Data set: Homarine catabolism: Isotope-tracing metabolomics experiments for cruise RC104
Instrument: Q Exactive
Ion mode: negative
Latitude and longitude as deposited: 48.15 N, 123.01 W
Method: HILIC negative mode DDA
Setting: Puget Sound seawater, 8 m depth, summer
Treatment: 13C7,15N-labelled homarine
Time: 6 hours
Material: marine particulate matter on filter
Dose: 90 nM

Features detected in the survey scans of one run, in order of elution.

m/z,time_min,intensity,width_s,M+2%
156.996,2.90,1.9e4,40,-
190.073,2.90,1.7e4,14,-
161.046,2.90,1.4e4,27,-
162.902,2.90,1.3e4,30,-
105.055,2.90,1.2e4,14,-
61.000,2.92,9.2e4,6,-
178.933,2.92,1.5e4,30,-
234.106,2.92,1.4e4,24,-
189.017,2.94,2.1e4,19,-
194.939,2.94,1.6e4,6,-
212.094,2.96,9.6e4,31,-
61.017,2.96,2.4e4,11,-
154.998,2.96,1.9e4,17,-
61.115,2.98,8.7e4,14,-
212.873,2.98,4.9e4,16,-
211.280,2.98,4.2e4,13,-
211.281,3.01,4.6e4,14,-
121.028,3.03,8.7e4,38,-
152.985,3.03,5.5e4,29,-
178.815,3.03,1.2e4,30,-
157.051,3.05,2.6e4,6,-
198.954,3.05,1.5e4,51,-
212.133,3.07,3.3e4,5,-
171.067,3.09,4.7e4,11,-
236.125,3.09,1.9e4,149,-
90.008,3.09,1.6e4,8,-
160.062,3.09,1.5e4,7,-
134.865,3.09,1.4e4,42,-
172.062,3.09,1.4e4,10,-
144.056,3.14,2.5e4,8,-
156.056,3.16,1.3e4,33,-
98.933,3.18,1.2e4,13,-
82.953,3.20,1.6e4,52,-
61.017,3.22,5.3e4,16,-
281.249,3.22,1.7e4,25,-
212.237,3.22,1.5e4,37,-
61.115,3.24,7.9e4,10,-
61.036,3.24,5.1e4,8,-
127.003,3.24,3.4e4,26,-
182.012,3.24,3.1e4,27,-
265.129,3.24,3.1e4,30,-
212.361,3.24,1.6e4,20,-
248.973,3.24,1.5e4,22,-
96.959,3.26,9.1e4,34,-
212.055,3.29,1.1e5,27,-
292.192,3.29,2.6e4,34,-
61.992,3.29,1.2e4,29,-
145.051,3.31,1.0e5,6,-
105.045,3.31,8.6e4,7,-
133.051,3.31,7.1e4,6,-
130.040,3.31,6.5e4,7,-
118.040,3.31,6.0e4,6,-
121.051,3.31,5.6e4,7,-
131.035,3.31,5.5e4,7,-
171.067,3.31,5.1e4,6,-
147.067,3.31,3.6e4,6,-
144.056,3.31,2.5e4,6,-
61.026,3.31,2.0e4,65,-
172.062,3.31,1.7e4,9,-
135.055,3.31,1.6e4,28,-
92.032,3.31,1.5e4,15,-
120.056,3.33,9.4e4,7,-
110.035,3.33,4.7e4,7,-
162.066,3.33,3.5e4,8,-
212.123,3.33,1.9e4,72,-
90.008,3.33,1.8e4,6,-
61.003,3.38,1.7e4,13,-
245.067,3.40,1.9e4,46,-
101.023,3.42,2.1e4,24,-
61.014,3.42,1.7e4,57,-
82.029,3.44,1.1e5,17,-
121.051,3.44,7.0e4,5,-
133.051,3.44,5.6e4,5,-
122.035,3.44,5.2e4,5,-
131.035,3.44,4.3e4,5,-
147.067,3.44,4.0e4,5,-
171.067,3.44,3.9e4,8,-
108.056,3.44,3.8e4,7,-
127.050,3.44,2.0e4,18,-
194.905,3.44,1.6e4,49,-
61.017,3.46,4.2e4,11,-
212.017,3.46,4.0e4,27,-
65.997,3.46,3.5e4,12,-
121.028,3.49,4.6e4,6,-
88.003,3.49,1.4e4,17,-
84.027,3.51,1.5e4,8,-
123.019,3.51,1.4e4,18,-
65.013,3.53,7.9e4,17,-
68.013,3.53,6.5e4,11,-
76.987,3.53,4.3e4,19,-
134.071,3.53,3.7e4,12,-
108.019,3.53,3.7e4,11,-
74.023,3.53,1.7e4,11,-
94.029,3.53,1.6e4,27,-
87.019,3.53,1.6e4,15,-
94.003,3.53,1.3e4,11,-
104.024,3.53,1.3e4,13,-
121.028,3.59,4.0e4,9,-
126.904,3.59,2.1e4,33,-
196.910,3.64,5.4e4,24,-
248.973,3.64,1.5e4,8,-
109.028,3.66,1.8e4,52,-
334.896,3.68,2.0e4,24,-
188.092,3.71,1.4e4,56,-
61.115,3.75,8.0e4,11,-
211.281,3.75,4.6e4,11,-
212.026,3.75,2.2e4,22,-
235.953,3.75,1.8e4,32,-
102.018,3.75,1.5e4,13,-
61.036,3.77,3.7e4,19,-
126.952,3.77,1.6e4,29,-
61.004,3.77,1.5e4,56,-
153.018,3.79,2.4e4,22,-
198.078,3.79,2.1e4,25,-
212.237,3.79,1.6e4,11,-
61.026,3.82,2.1e4,7,-
124.000,3.82,1.5e4,46,-
157.051,3.84,4.4e4,6,-
74.993,3.84,2.5e4,67,-
172.062,3.84,1.9e4,19,-
135.055,3.84,1.5e4,19,-
156.056,3.84,1.5e4,11,-
108.039,3.84,1.4e4,13,-
61.020,3.84,1.3e4,8,-
90.008,3.84,1.2e4,18,-
215.055,3.88,1.2e4,17,-
61.001,3.91,1.1e5,6,-
143.034,3.91,2.8e4,15,-
173.045,3.91,2.6e4,24,-
136.990,3.93,8.3e4,20,-
138.066,3.95,2.6e4,7,-
147.067,3.95,2.3e4,8,-
294.179,3.95,1.9e4,12,-
117.055,3.95,1.7e4,86,-
123.019,3.97,1.6e4,20,-
186.113,3.99,3.1e4,27,-
233.066,4.01,7.9e4,28,-
334.896,4.01,1.5e4,29,-
212.123,4.04,1.9e4,83,-
148.923,4.06,5.3e4,15,-
61.017,4.06,4.5e4,9,-
212.133,4.06,3.4e4,13,-
178.017,4.06,2.7e4,26,-
145.013,4.06,1.6e4,16,-
95.984,4.06,1.6e4,63,-
170.996,4.06,1.3e4,15,-
133.051,4.08,6.3e4,7,-
121.051,4.08,6.2e4,13,-
107.043,4.08,6.1e4,20,-
138.066,4.08,4.4e4,7,-
212.131,4.08,3.9e4,49,-
165.077,4.08,2.1e4,12,-
189.077,4.08,1.9e4,17,-
133.059,4.08,1.5e4,20,-
138.030,4.08,1.4e4,15,-
139.050,4.08,1.2e4,12,-
160.062,4.08,1.2e4,12,-
160.051,4.08,1.2e4,13,-
227.104,4.10,1.8e4,40,-
135.035,4.10,1.3e4,62,-
61.115,4.13,7.9e4,7,-
130.040,4.13,5.8e4,25,-
211.280,4.13,4.5e4,18,-
131.035,4.13,4.2e4,19,-
175.062,4.13,2.1e4,16,-
190.073,4.13,1.4e4,26,-
61.012,4.13,1.3e4,13,-
152.046,4.13,1.3e4,13,-
61.001,4.15,1.0e5,5,-
145.051,4.15,9.6e4,20,-
120.056,4.15,9.1e4,20,-
141.000,4.15,8.2e4,78,-
134.035,4.15,5.4e4,20,-
61.017,4.15,5.0e4,6,-
150.921,4.15,5.0e4,21,-
159.067,4.15,3.3e4,20,-
119.060,4.15,1.8e4,28,-
188.092,4.15,1.5e4,26,-
135.067,4.15,1.5e4,30,-
289.093,4.15,1.2e4,28,-
82.040,4.17,9.3e4,18,-
65.013,4.17,6.2e4,9,-
65.997,4.17,3.1e4,17,-
111.019,4.17,3.0e4,23,-
82.048,4.17,1.9e4,28,-
212.026,4.17,1.5e4,6,-
116.024,4.17,1.2e4,39,-
172.957,4.24,5.1e4,92,-
157.011,4.24,1.5e4,37,-
131.035,4.26,3.5e4,7,-
61.026,4.26,1.5e4,25,-
197.081,4.26,1.5e4,10,-
178.933,4.26,1.2e4,101,-
136.862,4.26,1.2e4,44,-
133.944,4.28,1.5e4,33,-
61.017,4.30,6.8e4,7,-
160.972,4.30,1.7e4,32,-
211.911,4.30,1.3e4,13,-
61.001,4.33,1.1e5,11,-
171.067,4.37,3.8e4,35,-
147.067,4.37,3.4e4,9,-
131.035,4.37,3.1e4,8,-
159.067,4.37,3.0e4,12,-
76.987,4.37,2.2e4,18,-
172.062,4.37,1.8e4,11,-
94.029,4.37,1.7e4,13,-
109.005,4.37,1.7e4,31,-
162.078,4.37,1.6e4,9,-
61.026,4.37,1.5e4,8,-
198.078,4.37,1.4e4,11,-
161.045,4.37,1.2e4,8,-
211.062,4.41,1.4e4,24,-
297.153,4.41,1.3e4,77,-
143.070,4.43,4.2e4,39,-
211.281,4.43,3.7e4,20,-
108.019,4.43,2.2e4,22,-
156.996,4.43,1.6e4,26,-
187.108,4.43,1.5e4,49,-
159.029,4.43,1.4e4,25,-
122.024,4.46,2.4e4,29,-
110.957,4.48,1.8e4,11,-
212.026,4.48,1.6e4,17,-
250.037,4.48,1.5e4,132,-
194.939,4.51,1.7e4,110,-
200.002,4.53,1.7e4,14,-
167.952,4.53,1.3e4,19,-
61.002,4.55,2.4e4,55,-
61.115,4.55,2.0e4,10,-
84.950,4.57,6.9e4,29,-
93.016,4.57,2.5e4,35,-
213.011,4.57,2.3e4,63,-
135.067,4.57,1.3e4,27,-
61.017,4.59,8.1e4,6,-
212.237,4.59,2.4e4,12,-
211.913,4.59,2.0e4,8,-
134.865,4.59,1.4e4,73,-
141.000,4.61,7.2e4,16,-
167.931,4.61,2.2e4,25,-
97.028,4.61,1.4e4,16,-
61.003,4.61,1.4e4,44,-
133.944,4.63,1.6e4,47,-
106.942,4.63,1.5e4,98,-
248.973,4.66,1.6e4,28,-
211.067,4.66,1.3e4,15,-
85.998,4.66,1.3e4,38,-
155.001,4.68,6.7e4,19,-
211.281,4.68,4.7e4,5,-
103.039,4.68,2.1e4,30,-
185.012,4.68,1.4e4,26,-
61.001,4.70,1.1e5,9,-
334.896,4.70,1.4e4,54,-
74.023,4.70,1.3e4,35,-
117.055,4.72,1.6e4,17,-
61.017,4.75,3.7e4,6,-
164.001,4.75,1.3e4,30,-
141.000,4.79,7.8e4,19,-
212.133,4.79,3.1e4,15,-
212.875,4.79,1.7e4,11,-
357.062,4.81,2.8e4,32,-
115.039,4.83,9.1e4,42,-
212.027,4.85,1.3e4,14,-
92.024,4.87,7.1e4,18,-
207.087,4.87,4.2e4,25,-
154.946,4.87,1.8e4,52,-
139.003,4.87,1.7e4,36,-
139.006,4.90,4.4e4,26,-
61.017,4.90,4.2e4,8,-
61.021,4.90,1.3e4,18,-
178.026,4.92,2.3e4,37,-
61.115,4.94,7.8e4,29,-
211.280,4.94,4.5e4,22,-
212.873,4.94,4.3e4,26,-
121.028,4.94,3.1e4,59,-
114.901,4.94,1.9e4,60,-
107.037,4.94,1.3e4,13,-
61.026,4.98,1.8e4,15,-
145.051,5.00,6.4e4,10,-
124.000,5.00,1.5e4,35,-
152.038,5.04,2.3e4,18,-
166.957,5.06,4.5e4,64,-
212.017,5.06,3.8e4,56,-
156.942,5.06,2.6e4,54,-
212.025,5.09,2.0e4,44,-
131.035,5.09,1.9e4,13,-
198.954,5.09,1.4e4,75,-
212.118,5.09,1.3e4,25,-
113.023,5.09,1.2e4,19,-
212.055,5.11,9.4e4,6,-
207.066,5.11,7.6e4,66,-
211.281,5.11,4.4e4,10,-
182.931,5.11,1.7e4,126,-
108.995,5.11,1.4e4,30,-
143.915,5.11,1.3e4,10,-
96.976,5.13,7.1e4,172,-
121.028,5.13,2.7e4,21,-
163.076,5.13,1.5e4,35,-
95.013,5.13,1.2e4,27,-
61.017,5.19,3.6e4,21,-
135.043,5.19,2.0e4,23,-
146.071,5.19,1.9e4,13,-
61.013,5.19,1.6e4,37,-
167.952,5.19,1.5e4,39,-
93.000,5.24,7.5e4,19,-
141.000,5.24,7.3e4,26,-
74.993,5.24,2.5e4,22,-
61.036,5.24,1.4e4,8,-
248.973,5.26,1.8e4,48,-
66.009,5.26,1.5e4,9,-
236.125,5.26,1.4e4,51,-
172.957,5.28,4.8e4,53,-
145.051,5.31,7.1e4,11,-
120.056,5.31,5.5e4,7,-
110.035,5.31,3.6e4,13,-
114.018,5.31,3.6e4,13,-
61.001,5.35,9.0e4,9,-
180.957,5.35,1.4e4,25,-
224.803,5.39,1.7e4,40,-
184.007,5.39,1.3e4,54,-
145.051,5.41,7.3e4,5,-
157.051,5.41,4.1e4,14,-
131.035,5.41,3.4e4,13,-
159.067,5.41,3.3e4,9,-
171.067,5.41,3.2e4,20,-
135.055,5.41,1.5e4,22,-
112.050,5.41,1.3e4,29,-
121.028,5.44,2.4e4,12,-
188.905,5.44,1.5e4,5,-
136.051,5.46,5.9e4,21,-
133.051,5.46,3.9e4,12,-
273.917,5.46,2.1e4,116,-
146.071,5.46,1.9e4,16,-
121.040,5.46,1.9e4,14,-
211.882,5.46,1.8e4,24,-
144.056,5.46,1.8e4,31,-
119.060,5.46,1.7e4,12,-
61.003,5.46,1.7e4,51,-
316.739,5.46,1.6e4,20,-
211.067,5.46,1.3e4,9,-
145.051,5.48,8.5e4,16,-
134.035,5.48,4.9e4,20,-
167.952,5.48,2.6e4,13,-
110.043,5.48,1.5e4,31,-
207.945,5.50,2.7e4,55,-
265.157,5.50,1.4e4,169,-
82.029,5.52,8.0e4,16,-
123.055,5.52,6.2e4,20,-
97.039,5.52,3.4e4,23,-
65.997,5.52,3.4e4,28,-
252.930,5.52,2.5e4,22,-
100.039,5.52,2.4e4,23,-
76.987,5.52,2.4e4,12,-
292.923,5.52,1.4e4,12,-
120.056,5.55,8.6e4,16,-
65.013,5.55,7.8e4,8,-
105.045,5.55,7.0e4,16,-
110.035,5.55,6.6e4,9,-
111.055,5.55,6.4e4,10,-
148.051,5.55,5.3e4,20,-
68.013,5.55,5.3e4,10,-
121.051,5.55,4.9e4,16,-
124.051,5.55,4.7e4,19,-
131.035,5.55,4.6e4,13,-
138.066,5.55,4.3e4,17,-
163.062,5.55,4.1e4,23,-
95.024,5.55,4.0e4,12,-
122.035,5.55,3.7e4,21,-
134.071,5.55,3.5e4,16,-
150.066,5.55,3.4e4,17,-
186.078,5.55,3.3e4,18,-
177.077,5.55,2.9e4,16,-
173.083,5.55,2.8e4,17,-
162.066,5.55,2.5e4,17,-
108.019,5.55,2.0e4,11,-
66.008,5.55,2.0e4,8,-
135.067,5.55,1.9e4,16,-
189.078,5.55,1.8e4,16,-
164.082,5.55,1.4e4,14,-
165.077,5.55,1.2e4,13,-
61.003,5.57,1.5e4,26,-
211.097,5.57,1.3e4,16,-
118.040,5.59,4.6e4,12,-
316.921,5.59,4.3e4,22,-
130.040,5.59,4.0e4,19,-
124.983,5.59,3.7e4,23,-
175.062,5.59,2.2e4,9,-
161.082,5.59,1.4e4,11,-
61.017,5.61,6.8e4,10,-
62.984,5.61,5.1e4,30,-
129.018,5.61,4.8e4,38,-
162.939,5.61,3.2e4,24,-
215.837,5.61,2.1e4,43,-
212.025,5.61,1.7e4,35,-
339.927,5.61,1.6e4,23,-
103.919,5.63,4.7e4,49,-
212.131,5.63,4.0e4,52,-
61.036,5.63,3.6e4,12,-
249.893,5.63,2.7e4,16,-
195.905,5.63,2.6e4,32,-
61.014,5.63,2.4e4,35,-
212.124,5.63,1.8e4,62,-
